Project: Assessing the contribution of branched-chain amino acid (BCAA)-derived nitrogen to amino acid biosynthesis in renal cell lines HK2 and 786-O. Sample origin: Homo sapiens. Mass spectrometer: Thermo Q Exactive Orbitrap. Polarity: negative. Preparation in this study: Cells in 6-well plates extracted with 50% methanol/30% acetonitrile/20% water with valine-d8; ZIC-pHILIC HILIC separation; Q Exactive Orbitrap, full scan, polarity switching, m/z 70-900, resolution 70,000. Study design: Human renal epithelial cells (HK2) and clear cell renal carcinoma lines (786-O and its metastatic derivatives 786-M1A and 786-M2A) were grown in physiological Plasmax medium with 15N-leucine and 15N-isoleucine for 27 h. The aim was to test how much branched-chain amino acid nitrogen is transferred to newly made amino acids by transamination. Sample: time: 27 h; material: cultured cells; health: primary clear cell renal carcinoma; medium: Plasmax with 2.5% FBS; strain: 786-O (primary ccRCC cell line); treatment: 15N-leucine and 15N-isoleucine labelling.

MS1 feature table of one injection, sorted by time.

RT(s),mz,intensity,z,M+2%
722,262.105,5.2e4,-,-
724,275.021,4.5e5,-,-
724,232.939,2.5e5,-,-
724,260.891,1.2e5,-,-
724,274.024,1.0e5,-,-
724,456.845,7.5e4,-,-
724,252.972,4.9e4,-,-
725,103.999,5.2e5,-,-
725,272.946,3.1e5,-,-
725,274.871,2.7e5,-,-
725,98.024,2.7e5,-,-
725,140.011,1.9e5,-,-
725,182.996,4.7e4,-,-
726,238.976,1.4e5,-,-
726,169.065,1.1e5,-,-
726,326.988,9.1e4,-,-
726,180.066,7.5e4,-,-
726,92.025,5.5e4,-,-
726,221.946,5.3e4,-,-
726,298.046,4.6e4,-,-
727,221.059,7.4e5,1,-
727,152.986,2.3e5,-,-
727,172.024,1.7e5,-,-
727,554.821,1.1e5,-,-
727,196.928,8.5e4,-,-
727,328.967,6.4e4,-,-
727,194.996,6.4e4,-,-
727,574.796,6.2e4,-,-
727,215.009,5.4e4,-,-
729,434.863,2.9e5,-,-
729,196.885,8.6e4,-,-
730,319.036,1.6e5,-,-
730,95.976,9.9e4,-,-
730,219.164,9.4e4,-,-
730,94.030,8.2e4,-,-
731,259.021,3.9e5,-,-
731,356.998,1.7e5,-,-
731,728.793,1.4e5,-,-
731,281.248,8.1e4,-,-
733,138.019,7.5e5,-,-
733,180.899,1.8e5,-,-
733,374.846,1.2e5,-,-
733,194.930,8.9e4,-,-
733,200.942,8.0e4,-,-
734,488.876,3.9e5,-,-
734,294.927,3.9e5,-,-
734,96.980,3.2e5,-,-
734,194.954,3.1e5,-,-
734,176.942,1.8e5,-,-
734,586.852,1.2e5,-,-
734,194.965,8.4e4,-,-
735,610.798,5.1e5,-,-
735,136.949,1.8e5,-,-
735,276.894,1.7e5,-,-
735,316.876,1.1e5,-,-
735,436.826,9.8e4,-,-
735,80.963,9.3e4,-,-
735,454.812,9.0e4,-,-
735,412.868,6.6e4,-,-
735,534.780,6.6e4,-,-
735,336.876,6.4e4,-,-
735,197.899,4.9e4,-,-
735,398.885,4.8e4,-,-
735,376.834,4.6e4,-,-
736,84.009,7.0e5,-,-
736,394.845,6.2e5,1,-
736,198.917,5.9e5,-,-
736,427.017,4.7e5,-,-
736,510.858,4.3e5,-,-
736,330.869,2.3e5,-,-
736,308.056,2.3e5,-,-
736,356.860,1.9e5,-,-
736,97.973,1.8e5,-,-
736,296.868,1.7e5,-,-
736,214.882,1.4e5,-,-
736,272.923,1.3e5,-,-
736,256.917,1.3e5,-,-
736,156.936,1.2e5,-,-
736,706.810,1.1e5,-,-
736,428.845,1.0e5,-,-
736,189.051,9.9e4,-,-
736,232.902,8.8e4,-,-
736,237.901,8.6e4,-,-
736,652.754,7.9e4,-,-
736,404.052,7.2e4,-,-
738,252.923,4.8e5,-,-
738,180.951,4.5e5,-,-
738,445.052,3.9e5,-,-
738,175.946,2.6e5,-,-
738,454.837,2.0e5,-,-
738,185.901,1.8e5,-,-
738,474.811,1.7e5,-,-
738,256.909,1.7e5,-,-
738,523.997,1.2e5,1,-
738,294.905,1.1e5,-,-
738,325.874,7.5e4,-,-
739,234.913,3.4e5,-,-
739,232.893,3.2e5,-,-
739,255.912,2.7e5,-,-
739,534.803,2.2e5,-,-
